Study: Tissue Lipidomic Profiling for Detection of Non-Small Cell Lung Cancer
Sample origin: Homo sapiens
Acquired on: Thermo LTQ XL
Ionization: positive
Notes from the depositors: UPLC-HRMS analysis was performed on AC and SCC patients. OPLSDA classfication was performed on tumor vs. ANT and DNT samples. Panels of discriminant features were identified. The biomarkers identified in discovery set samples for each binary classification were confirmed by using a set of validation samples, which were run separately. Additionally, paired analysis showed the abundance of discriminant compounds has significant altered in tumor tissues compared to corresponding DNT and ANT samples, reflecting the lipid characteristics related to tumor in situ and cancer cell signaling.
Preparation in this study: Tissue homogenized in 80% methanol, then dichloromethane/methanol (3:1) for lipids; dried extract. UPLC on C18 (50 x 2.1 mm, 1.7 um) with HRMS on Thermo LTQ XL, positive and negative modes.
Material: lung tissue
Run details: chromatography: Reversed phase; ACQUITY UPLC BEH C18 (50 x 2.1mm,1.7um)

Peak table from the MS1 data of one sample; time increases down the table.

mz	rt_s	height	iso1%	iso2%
746.5572	489	3.8e6	-	-
753.5486	491	4.6e6	-	-
772.5723	491	4.3e6	-	-
742.5611	491	3.3e6	-	-
812.5312	494	4.4e6	-	-
658.5303	494	3.1e6	-	-
538.5104	494	2.0e6	-	-
196.6436	495	2.7e6	-	-
540.5260	497	3.7e6	-	-
706.5277	498	3.6e6	-	-
808.5719	500	4.5e6	-	-
185.0539	500	2.9e6	-	-
766.5581	502	4.6e6	-	-
821.6128	502	4.5e6	-	-
578.5128	502	3.5e6	-	-
742.5614	503	3.3e6	-	-
814.5463	514	2.6e6	-	-
783.5616	517	4.3e6	-	-
815.6144	519	4.8e6	-	-
817.5660	526	3.5e6	-	-
755.5575	533	3.2e6	-	-
824.6037	537	4.2e6	-	-
771.6279	540	3.8e6	-	-
700.5167	543	3.8e6	-	-
687.1933	543	2.6e6	-	-
635.5348	544	4.9e6	-	-
842.5774	545	4.9e6	-	-
124.9980	545	4.3e6	-	-
339.2843	545	4.3e6	-	-
783.6262	548	3.1e6	-	-
810.6450	549	3.5e6	-	-
750.5801	549	3.3e6	-	-
749.6055	550	4.7e6	-	-
727.5350	550	3.3e6	-	-
768.5759	551	4.3e6	-	-
808.5731	552	4.8e6	-	-
836.6031	556	4.8e6	-	-
706.5279	556	4.2e6	-	-
827.6523	556	3.5e6	-	-
733.5820	557	3.8e6	-	-
766.5626	557	3.5e6	-	-
767.5662	558	3.1e6	-	-
814.5470	562	4.4e6	-	-
102.0902	563	5.1e6	-	-
339.2849	563	2.3e6	-	-
783.5618	564	5.1e6	-	-
781.5781	564	2.5e6	-	-
758.5938	568	4.6e6	-	-
820.6111	568	3.0e6	-	-
313.2692	569	2.8e6	-	-
734.5926	582	3.7e6	-	-
847.6789	582	3.7e6	-	-
767.5677	583	4.0e6	-	-
829.6691	584	4.0e6	-	-
384.3417	584	3.9e6	-	-
339.2849	584	3.9e6	-	-
735.5965	584	3.0e6	-	-
799.6293	585	4.7e6	-	-
774.5553	585	4.5e6	-	-
825.6439	585	3.3e6	-	-
732.5779	587	4.7e6	-	-
824.6402	588	5.1e6	-	-
548.5330	588	4.9e6	-	-
567.5474	588	3.5e6	-	-
606.5454	593	3.5e6	-	-
788.5402	598	2.9e6	-	-
788.5306	600	4.9e6	-	-
768.5747	602	3.0e6	-	-
719.5663	606	3.3e6	-	-
159.0394	607	3.2e6	-	-
734.5928	610	4.9e6	-	-
798.5811	613	4.9e6	-	-
788.5322	613	4.8e6	-	-
756.5702	613	4.6e6	-	-
776.5464	614	2.9e6	-	-
124.9982	617	5.1e6	-	-
841.6390	619	3.8e6	-	-
745.5814	619	3.5e6	-	-
794.5935	621	4.0e6	-	-
771.5617	621	3.9e6	-	-
282.2760	623	4.2e6	-	-
825.6436	623	3.1e6	-	-
719.5676	624	3.0e6	-	-
703.5646	626	2.7e6	-	-
731.5662	629	4.6e6	-	-
775.5941	629	3.6e6	-	-
782.5601	629	3.5e6	-	-
725.5222	630	3.7e6	-	-
663.4450	630	3.7e6	-	-
756.5719	631	4.5e6	-	-
750.5326	634	4.5e6	-	-
797.6132	635	5.0e6	-	-
731.5972	636	3.1e6	-	-
734.5927	636	3.0e6	-	-
769.5472	637	4.0e6	-	-
839.6240	637	3.8e6	-	-
720.5463	641	3.6e6	-	-
644.5895	643	4.9e6	-	-
565.5601	644	3.4e6	-	-
816.5650	644	2.7e6	-	-
798.5815	647	2.5e6	-	-
823.5935	649	3.4e6	-	-
768.5770	649	3.1e6	-	-
813.6091	650	3.5e6	-	-
745.5827	650	3.4e6	-	-
719.5683	651	3.4e6	-	-
687.5670	653	4.2e6	-	-
703.5656	655	3.0e6	-	-
866.6513	658	3.9e6	-	-
848.6416	661	3.6e6	-	-
798.5905	664	3.7e6	-	-
663.4458	669	4.2e6	-	-
777.6098	670	3.9e6	-	-
731.5982	670	2.7e6	-	-
841.6425	677	3.3e6	-	-
788.6609	682	2.4e6	-	-
802.6686	683	3.4e6	-	-
766.5660	683	2.6e6	-	-
803.6257	687	5.1e6	-	-
866.6532	687	4.4e6	-	-
779.5689	688	2.7e6	-	-
750.5348	695	4.0e6	-	-
124.9983	695	2.6e6	-	-
857.7006	697	3.1e6	-	-
683.4938	698	4.6e6	-	-
287.2331	701	3.9e6	-	-
796.6119	702	3.5e6	-	-
361.2692	706	4.5e6	-	-
871.6151	706	3.2e6	-	-
716.5512	709	4.1e6	-	-
820.5877	709	4.0e6	-	-
759.5644	710	2.7e6	-	-
778.5653	713	4.3e6	-	-
798.5912	715	3.4e6	-	-
796.6121	715	3.3e6	-	-
577.5132	715	3.2e6	-	-
603.5284	715	2.8e6	-	-
689.5827	717	4.9e6	-	-
617.5052	719	4.1e6	-	-
769.5498	720	2.7e6	-	-
807.6004	729	3.8e6	-	-
769.5501	729	2.9e6	-	-
603.5287	735	4.4e6	-	-
733.5770	735	3.3e6	-	-
832.6125	738	4.5e6	-	-
663.4475	738	3.2e6	-	-
406.3249	740	4.0e6	-	-
792.5574	740	3.5e6	-	-
870.6136	746	3.0e6	-	-
368.4209	753	2.9e6	-	-
203.4158	759	3.5e6	-	-
972.7214	761	4.4e6	-	-
185.0551	761	2.3e6	-	-
733.5833	764	2.7e6	-	-
783.6001	765	3.5e6	-	-
785.6436	767	3.5e6	-	-
576.5644	767	3.0e6	-	-
813.7538	768	4.0e6	-	-
594.5755	772	5.1e6	-	-
810.5893	773	3.5e6	-	-
185.0746	773	2.3e6	-	-
812.6051	787	3.0e6	-	-
836.6593	789	4.9e6	-	-
124.9985	791	4.9e6	-	-
813.7538	791	4.1e6	-	-
203.4159	793	2.8e6	-	-
868.6687	795	4.0e6	-	-
185.0745	795	1.8e6	-	-
844.5957	798	4.4e6	-	-
894.6830	800	5.0e6	-	-
768.5446	800	4.4e6	-	-
783.6010	802	3.9e6	-	-
744.5805	802	3.8e6	-	-
781.5842	802	3.7e6	-	-
774.6243	802	2.6e6	-	-
746.5944	804	4.7e6	-	-
810.5904	806	3.5e6	-	-
876.6729	808	4.2e6	-	-
859.7148	809	3.5e6	-	-
826.6581	809	3.4e6	-	-
368.4205	809	2.3e6	-	-
744.5449	814	3.4e6	-	-
122.1244	816	2.6e6	-	-
663.4459	819	5.0e6	-	-
753.5530	819	4.4e6	-	-
339.2859	819	3.9e6	-	-
638.5644	822	3.5e6	-	-
974.7362	829	4.9e6	-	-
703.5375	829	3.2e6	-	-
896.6961	830	5.1e6	-	-
838.6748	834	4.6e6	-	-
760.6346	835	4.4e6	-	-
785.6444	840	3.7e6	-	-
730.5671	840	3.2e6	-	-
367.3324	841	4.0e6	-	-
794.6767	841	3.3e6	-	-
277.2138	843	4.7e6	-	-
663.5660	845	4.8e6	55	-
804.6754	845	4.3e6	-	-
873.6321	845	3.7e6	-	-
904.7505	845	3.3e6	74	-
663.6410	845	3.3e6	-	-
888.7543	846	3.3e6	-	-
786.6282	850	4.7e6	-	-
930.7661	850	4.7e6	-	-
888.6604	852	3.0e6	-	-
912.7557	856	3.7e6	-	-
886.7412	857	3.2e6	-	-
658.6432	859	4.9e6	66	-
264.2653	859	4.2e6	-	-
575.4975	861	4.0e6	-	-
882.7223	863	2.9e6	-	-
916.7875	870	4.1e6	90	-
889.7618	876	2.2e6	-	-
1004.7809	878	4.1e6	-	-
942.7463	878	3.0e6	-	-
1057.2879	879	2.9e6	-	-
385.3473	881	4.7e6	-	-
867.7203	883	3.5e6	-	-
274.2722	884	3.2e6	-	-
890.7731	887	4.3e6	63	-
597.4830	889	3.5e6	-	-
184.0719	890	1.9e6	-	-
406.3260	891	4.1e6	-	-
605.5452	898	5.1e6	-	-
856.7320	899	3.7e6	-	-
829.7049	901	3.8e6	-	-
970.7754	904	4.1e6	88	-
102.3051	911	3.8e6	-	-
832.7303	915	4.9e6	72	-
972.7905	917	5.0e6	-	-
102.5287	918	4.9e6	-	-
102.6405	918	2.8e6	-	-
576.4986	925	3.5e6	-	-
100.0848	926	4.6e6	-	-
808.7290	931	4.6e6	-	-
102.7528	934	4.0e6	-	-
549.4809	939	4.6e6	-	-
100.3089	942	3.9e6	-	-
895.7030	943	4.5e6	71	-
551.4964	944	4.3e6	-	-
858.7484	944	2.9e6	-	-
976.8187	945	4.7e6	-	-
119.1054	948	2.9e6	-	-
102.9768	952	3.2e6	-	-
368.4210	955	2.8e6	-	-
978.8350	955	2.4e6	-	-
100.5329	958	2.5e6	-	-
502.2876	962	3.7e6	-	-
860.7978	967	4.1e6	-	-
604.5319	974	3.4e6	-	-
883.7580	975	4.9e6	-	-
664.4511	980	2.6e6	-	-
862.8154	981	4.6e6	-	-
918.8407	982	4.8e6	-	-
892.8245	984	4.2e6	-	-
879.7332	985	3.4e6	-	-
228.1943	986	3.4e6	-	-
600.5022	988	4.0e6	-	-
959.8749	990	4.9e6	-	-
882.7524	991	2.6e6	-	-
415.2086	991	2.2e6	-	-
879.7357	995	3.4e6	-	-
415.2098	1005	3.7e6	-	-
934.8746	1006	3.5e6	-	-
852.7935	1011	2.5e6	-	-
368.4236	1014	3.0e6	-	-
130.1586	1014	1.7e6	-	-
228.1950	1017	3.3e6	-	-
116.1433	1042	2.5e6	-	-
368.4237	1049	2.8e6	-	-
284.2938	1061	2.8e6	-	-
664.4544	1067	2.8e6	-	-
